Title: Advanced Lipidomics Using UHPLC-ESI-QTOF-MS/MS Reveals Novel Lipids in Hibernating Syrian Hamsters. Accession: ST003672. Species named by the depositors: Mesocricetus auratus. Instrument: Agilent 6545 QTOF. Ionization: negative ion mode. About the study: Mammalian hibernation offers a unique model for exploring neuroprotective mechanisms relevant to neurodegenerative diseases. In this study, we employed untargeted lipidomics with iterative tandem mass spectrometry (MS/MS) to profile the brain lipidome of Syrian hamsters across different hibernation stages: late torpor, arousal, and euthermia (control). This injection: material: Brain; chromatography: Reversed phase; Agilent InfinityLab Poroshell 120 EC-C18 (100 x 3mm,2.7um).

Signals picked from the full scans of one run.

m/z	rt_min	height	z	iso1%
537.379	5.15	7.6e2	-	-
576.499	5.15	7.3e2	-	-
158.938	5.15	6.2e2	-	-
690.494	5.15	8.1e2	-	-
561.416	5.16	6.3e2	-	-
836.592	5.16	1.7e3	-	-
662.514	5.16	1.3e3	-	-
405.285	5.16	6.1e2	-	-
79.965	5.16	6.0e2	-	-
1080.593	5.16	5.8e2	-	-
1096.588	5.17	8.3e2	-	-
916.588	5.17	2.6e3	1	51
771.483	5.18	7.1e2	-	-
1014.586	5.18	1.6e3	1	59
933.586	5.18	1.6e3	1	40
998.591	5.18	1.4e3	1	54
99.971	5.19	1.4e3	-	-
875.463	5.19	6.0e2	-	-
519.280	5.20	1.3e3	-	-
461.362	5.21	9.9e2	-	-
903.605	5.21	8.6e2	1	49
922.628	5.22	6.7e2	-	-
938.569	5.22	6.2e2	-	-
902.602	5.23	1.5e3	-	-
756.518	5.23	6.0e2	-	-
513.335	5.24	3.4e3	1	36
860.599	5.26	9.7e2	1	59
158.975	5.26	9.5e2	-	-
748.512	5.26	7.8e2	-	-
185.081	5.26	6.2e2	-	-
804.537	5.26	6.7e2	-	-
517.298	5.27	9.0e2	-	-
749.519	5.27	8.9e2	-	-
102.932	5.27	6.5e2	-	-
471.280	5.28	9.3e2	-	-
732.518	5.29	7.6e2	-	-
395.313	5.29	1.6e3	-	-
832.570	5.29	3.5e3	1	57
774.528	5.30	9.4e2	-	-
101.060	5.31	5.6e2	-	-
914.573	5.32	9.8e2	1	49
142.020	5.32	6.8e2	-	-
918.542	5.33	5.7e2	-	-
176.949	5.33	6.1e2	-	-
338.306	5.34	6.6e2	-	-
485.362	5.35	9.9e2	-	-
917.538	5.35	6.5e2	-	-
949.474	5.36	8.9e2	1	53
116.972	5.37	6.0e2	-	-
938.484	5.37	1.7e3	2	97
775.528	5.38	6.3e2	-	-
758.533	5.38	1.6e3	1	56
949.976	5.38	7.0e2	-	-
393.317	5.40	5.8e2	-	-
657.430	5.40	7.2e2	-	-
397.368	5.40	5.9e2	-	-
794.510	5.41	7.0e2	1	48
469.294	5.41	1.4e3	-	-
754.508	5.41	9.9e2	-	-
770.506	5.42	8.9e2	1	63
571.415	5.42	1.4e3	-	-
1000.485	5.42	1.1e3	-	-
929.974	5.43	1.0e3	-	-
1542.850	5.43	8.0e2	1	105
634.409	5.43	7.8e2	-	-
79.965	5.43	6.9e2	-	-
1000.985	5.43	5.7e2	2	62
1062.466	5.43	7.3e2	-	-
1040.984	5.43	9.2e2	1	37
572.416	5.43	5.8e2	-	-
469.289	5.44	1.5e3	-	-
747.517	5.44	8.7e2	-	-
482.298	5.44	7.7e2	-	-
126.058	5.44	5.8e2	-	-
929.473	5.44	2.1e3	-	-
999.983	5.44	1.7e3	-	-
703.491	5.44	1.0e3	1	53
426.366	5.44	1.0e3	-	-
639.493	5.45	7.0e2	-	-
858.584	5.45	5.8e2	-	-
145.050	5.45	5.7e2	-	-
636.520	5.45	1.2e3	1	46
1062.967	5.45	6.6e2	-	-
425.363	5.45	2.8e3	-	-
470.278	5.45	2.5e3	-	-
1040.482	5.45	1.0e3	-	-
89.024	5.45	7.1e2	-	-
278.186	5.45	6.4e2	-	-
156.943	5.45	5.7e2	-	-
901.543	5.46	6.0e2	1	64
660.425	5.47	7.1e2	1	46
146.967	5.47	6.0e2	-	-
731.519	5.48	8.8e2	-	-
598.433	5.49	8.4e2	-	-
597.430	5.49	1.3e3	-	-
756.520	5.49	7.5e2	1	58
1011.475	5.50	9.3e2	-	-
742.537	5.50	1.4e3	1	52
1051.975	5.50	9.2e2	2	74
969.972	5.51	1.4e3	2	61
1010.473	5.51	1.3e3	2	107
919.485	5.51	8.0e2	-	-
127.076	5.51	7.0e2	-	-
904.617	5.51	5.9e2	1	74
271.227	5.51	5.7e2	-	-
999.481	5.51	1.8e3	-	-
171.066	5.51	1.1e3	-	-
421.298	5.51	7.9e2	-	-
752.494	5.52	8.0e2	1	54
899.528	5.52	7.3e2	-	-
1023.975	5.52	5.9e2	-	-
969.471	5.52	1.4e3	1	61
729.506	5.52	8.2e2	-	-
1021.462	5.52	7.7e2	1	58
1041.487	5.52	7.3e2	-	-
94.990	5.52	6.7e2	-	-
102.932	5.52	5.9e2	-	-
902.602	5.52	5.8e2	1	80
376.285	5.53	9.3e2	-	-
295.227	5.53	5.9e2	-	-
127.054	5.53	1.8e3	-	-
1051.474	5.53	8.5e2	-	-
823.531	5.53	7.8e2	-	-
1021.965	5.53	7.2e2	-	-
117.019	5.53	5.9e2	-	-
123.968	5.53	5.9e2	-	-
497.340	5.54	1.3e3	-	-
822.528	5.55	1.1e3	-	-
98.939	5.55	8.2e2	-	-
459.368	5.56	1.3e3	1	34
96.960	5.56	6.0e2	-	-
419.302	5.57	5.9e2	-	-
820.524	5.58	2.1e3	1	59
832.569	5.58	1.8e3	1	56
941.003	5.60	2.5e3	-	-
707.508	5.61	5.9e2	-	-
485.384	5.61	1.1e3	1	50
396.316	5.62	6.0e2	-	-
170.833	5.64	6.3e2	-	-
878.611	5.65	9.7e2	1	61
517.298	5.65	7.4e2	1	43
735.415	5.67	1.2e3	2	52
775.913	5.67	7.6e2	2	89
394.317	5.67	7.1e2	-	-
102.931	5.67	6.8e2	-	-
734.913	5.68	1.6e3	1	39
442.390	5.68	7.7e2	-	-
96.960	5.68	5.9e2	-	-
236.078	5.70	1.9e3	-	-
798.528	5.70	1.2e3	-	-
799.531	5.72	6.1e2	-	-
782.533	5.72	7.9e2	1	70
467.410	5.72	6.6e2	-	-
132.923	5.73	6.8e2	-	-
469.409	5.73	6.1e2	-	-
468.405	5.74	1.5e3	-	-
863.620	5.74	5.8e2	-	-
1098.549	5.75	1.6e3	-	-
1109.539	5.75	1.1e3	-	-
1150.541	5.76	7.0e2	-	-
1098.047	5.76	1.4e3	1	67
1109.038	5.76	1.1e3	1	79
862.616	5.77	1.2e3	-	-
477.358	5.77	7.6e2	-	-
1099.552	5.77	6.6e2	-	-
742.538	5.77	1.1e3	1	58
499.378	5.80	1.1e3	-	-
126.058	5.80	6.3e2	-	-
469.297	5.81	1.0e3	-	-
1129.034	5.82	9.1e2	-	-
223.019	5.82	9.1e2	-	-
439.378	5.84	1.7e3	-	-
1130.037	5.84	7.0e2	-	-
881.517	5.84	1.7e3	1	55
832.570	5.84	8.6e2	1	63
807.504	5.84	7.4e2	1	80
1088.033	5.84	1.8e3	2	107
1170.034	5.84	5.9e2	2	77
639.538	5.85	7.2e2	-	-
858.658	5.85	6.2e2	-	-
892.626	5.85	7.9e2	-	-
1077.042	5.86	2.7e3	2	99
919.646	5.86	6.6e2	-	-
1129.536	5.87	1.2e3	-	-
411.383	5.87	5.8e2	-	-
664.529	5.87	5.7e2	-	-
99.023	5.87	1.0e3	-	-
641.509	5.87	9.5e2	1	49
180.940	5.87	5.7e2	-	-
856.651	5.87	2.7e3	-	-
638.536	5.87	1.7e3	-	-
781.531	5.89	7.1e2	-	-
857.654	5.89	1.6e3	-	-
733.548	5.89	8.9e2	1	49
731.509	5.90	5.7e2	-	-
473.385	5.91	1.8e3	-	-
780.528	5.91	1.5e3	-	-
479.372	5.92	6.3e2	-	-
474.388	5.92	6.1e2	-	-
469.295	5.93	8.9e2	-	-
440.382	5.94	7.0e2	-	-
469.301	5.94	1.1e3	-	-
499.400	5.95	6.8e2	-	-
228.938	5.95	6.2e2	-	-
110.007	5.96	6.2e2	-	-
146.967	5.97	7.7e2	-	-
102.931	5.97	5.9e2	-	-
833.518	5.99	7.1e2	1	48
102.965	5.99	7.5e2	-	-
940.524	5.99	5.8e2	-	-
417.334	6.00	2.1e3	1	32
1021.524	6.00	7.1e2	1	63
167.975	6.00	6.4e2	-	-
859.524	6.00	1.3e3	-	-
939.519	6.00	7.4e2	-	-
793.503	6.03	1.1e3	1	47
715.973	6.03	9.5e2	-	-
566.478	6.03	1.5e3	1	43
904.618	6.03	7.3e2	1	84
126.058	6.03	5.7e2	-	-
168.972	6.04	1.7e3	-	-
569.451	6.04	5.7e2	-	-
145.050	6.05	6.1e2	-	-
719.486	6.06	9.3e2	-	-
790.502	6.06	6.6e2	-	-
101.060	6.06	6.3e2	-	-
98.939	6.06	8.0e2	-	-
102.931	6.07	5.8e2	-	-
834.586	6.09	2.2e3	1	54
862.616	6.09	1.0e3	1	67
983.019	6.09	9.5e2	-	-
916.591	6.09	8.2e2	1	43
142.020	6.09	6.1e2	-	-
878.613	6.10	1.3e3	1	63
475.390	6.11	1.1e3	-	-
804.519	6.11	9.2e2	-	-
469.297	6.12	8.7e2	-	-
158.938	6.12	5.8e2	-	-
449.339	6.13	8.0e2	-	-
451.331	6.14	7.6e2	-	-
295.227	6.15	6.3e2	-	-
806.541	6.15	7.0e2	-	-
469.294	6.16	9.9e2	-	-
883.532	6.16	5.8e2	-	-
876.632	6.16	9.3e2	-	-
594.455	6.16	6.1e2	-	-
299.258	6.16	6.0e2	-	-
1626.868	6.17	1.3e3	-	-
771.931	6.17	2.1e3	1	38
840.656	6.17	1.6e3	1	64
1566.848	6.17	1.3e3	-	-
903.652	6.17	1.3e3	1	68
802.443	6.18	2.6e3	1	21
499.399	6.18	1.5e3	1	36
127.076	6.18	7.0e2	-	-
297.279	6.18	5.9e2	-	-
1627.872	6.18	1.2e3	1	50
312.172	6.18	6.6e2	-	-
926.672	6.18	7.1e2	-	-
1648.849	6.19	6.2e2	1	82
801.942	6.19	3.3e3	1	51
772.433	6.20	1.6e3	1	26
115.920	6.20	1.2e3	-	-
1567.851	6.20	1.2e3	-	-
936.439	6.20	7.3e2	-	-
745.502	6.20	1.3e3	-	-
769.501	6.21	1.9e3	1	47
806.497	6.21	7.8e2	-	-
171.066	6.21	1.1e3	-	-
87.045	6.22	9.0e2	-	-
124.967	6.22	5.7e2	-	-
860.602	6.23	7.3e2	-	-
213.058	6.23	7.0e2	-	-
154.947	6.24	5.8e2	-	-
102.965	6.25	6.3e2	-	-
228.938	6.25	6.3e2	-	-
551.011	6.25	6.2e2	-	-
1006.008	6.27	5.9e2	-	-
183.004	6.28	6.3e2	-	-
146.968	6.30	6.1e2	-	-
699.478	6.30	5.8e2	-	-
963.491	6.30	5.9e2	-	-
952.500	6.30	8.1e2	2	127
780.517	6.32	6.6e2	-	-
758.531	6.33	5.6e2	-	-
365.266	6.33	6.5e2	-	-
986.545	6.34	8.2e2	-	-
838.640	6.34	5.9e2	-	-
469.296	6.36	8.3e2	-	-
904.543	6.36	2.3e3	1	58
983.486	6.39	6.0e2	2	108
931.494	6.39	2.3e3	2	108
942.486	6.39	1.5e3	2	81
1013.498	6.39	7.2e2	2	80
185.081	6.41	6.3e2	-	-
779.590	6.42	7.8e2	-	-
106.989	6.42	6.0e2	-	-
354.345	6.46	2.0e3	-	-
669.530	6.46	9.3e2	1	50
453.394	6.47	1.4e3	-	-
815.482	6.47	7.0e2	1	49
176.948	6.47	6.2e2	-	-
228.938	6.50	6.0e2	-	-
116.972	6.51	6.3e2	-	-
379.358	6.51	1.1e3	-	-
997.012	6.52	8.0e2	-	-
972.495	6.52	7.7e2	2	103
1035.991	6.52	6.5e2	-	-
123.969	6.54	5.8e2	-	-
345.014	6.55	6.0e2	-	-
798.529	6.55	7.5e2	-	-
98.939	6.56	6.8e2	-	-
392.352	6.56	2.2e3	1	37
468.282	6.57	1.8e3	-	-
741.468	6.57	9.1e2	-	-
767.497	6.58	7.1e2	-	-
145.050	6.58	5.7e2	-	-
890.552	6.58	6.8e2	-	-
970.551	6.59	1.2e3	-	-
469.292	6.59	6.7e2	-	-
888.548	6.60	3.7e3	1	51
810.551	6.60	8.4e2	-	-
657.504	6.60	7.1e2	-	-
695.545	6.60	6.8e2	-	-
971.553	6.61	6.7e2	1	55
848.555	6.61	1.7e3	1	66
992.531	6.61	6.7e2	-	-
1052.552	6.62	6.0e2	-	-
625.461	6.62	8.3e2	1	36
654.530	6.63	9.3e2	1	50
265.007	6.63	5.8e2	-	-
117.019	6.64	5.7e2	-	-
120.039	6.64	6.4e2	-	-
167.975	6.66	8.2e2	-	-
874.570	6.66	6.0e2	-	-
685.524	6.67	1.2e3	-	-
545.384	6.69	1.3e3	-	-
546.387	6.69	7.6e2	-	-
454.398	6.69	5.7e2	-	-
747.496	6.70	1.1e3	-	-
791.484	6.70	8.6e2	-	-
794.516	6.71	6.9e2	-	-
213.058	6.71	5.6e2	-	-
832.560	6.71	1.4e3	-	-
517.298	6.71	6.3e2	-	-
686.528	6.71	5.8e2	-	-
156.943	6.71	5.6e2	-	-
748.499	6.72	5.9e2	-	-
170.833	6.72	6.8e2	-	-
793.513	6.73	1.1e3	-	-
96.960	6.73	5.7e2	-	-
468.281	6.74	1.5e3	-	-
810.521	6.78	1.3e3	-	-
147.004	6.78	1.1e3	-	-
116.972	6.78	7.7e2	-	-
393.317	6.79	5.8e2	-	-
809.517	6.79	3.0e3	-	-
782.532	6.79	6.2e2	1	62
228.938	6.80	7.4e2	-	-
673.480	6.80	2.7e3	1	52
824.555	6.81	2.1e3	1	60
143.991	6.81	9.6e2	-	-
638.536	6.81	6.1e2	-	-
123.969	6.83	6.1e2	-	-
669.530	6.84	1.4e3	-	-
403.357	6.84	7.6e2	-	-
96.959	6.84	5.6e2	-	-
352.998	6.85	5.6e2	-	-
735.496	6.86	8.5e2	-	-
832.560	6.86	2.0e3	1	50
101.967	6.86	1.2e3	-	-
168.972	6.88	2.0e3	-	-
983.019	6.88	8.2e2	-	-
154.947	6.88	5.9e2	-	-
146.967	6.89	9.9e2	-	-
687.487	6.90	7.5e2	-	-
110.007	6.90	5.7e2	-	-
271.227	6.91	5.6e2	-	-
131.034	6.91	1.1e3	-	-
120.039	6.93	5.8e2	-	-
636.520	6.93	1.1e3	1	53
176.949	6.93	6.4e2	-	-
917.536	6.94	1.0e3	-	-
102.965	6.95	6.5e2	-	-
910.552	6.96	1.2e3	-	-
858.576	6.96	9.0e2	-	-
999.539	6.96	6.1e2	1	57
780.517	6.96	6.2e2	-	-
918.540	6.96	5.7e2	-	-
723.496	6.96	1.6e3	1	44
667.514	6.96	7.3e2	-	-
996.009	6.97	2.6e3	-	-
837.542	6.97	1.5e3	1	34
439.320	6.98	6.5e2	-	-
909.549	6.98	2.5e3	-	-
299.258	6.99	5.7e2	-	-
695.545	7.01	6.4e2	-	-
551.011	7.03	6.1e2	-	-
304.046	7.04	5.9e2	-	-
850.571	7.04	7.2e2	1	42
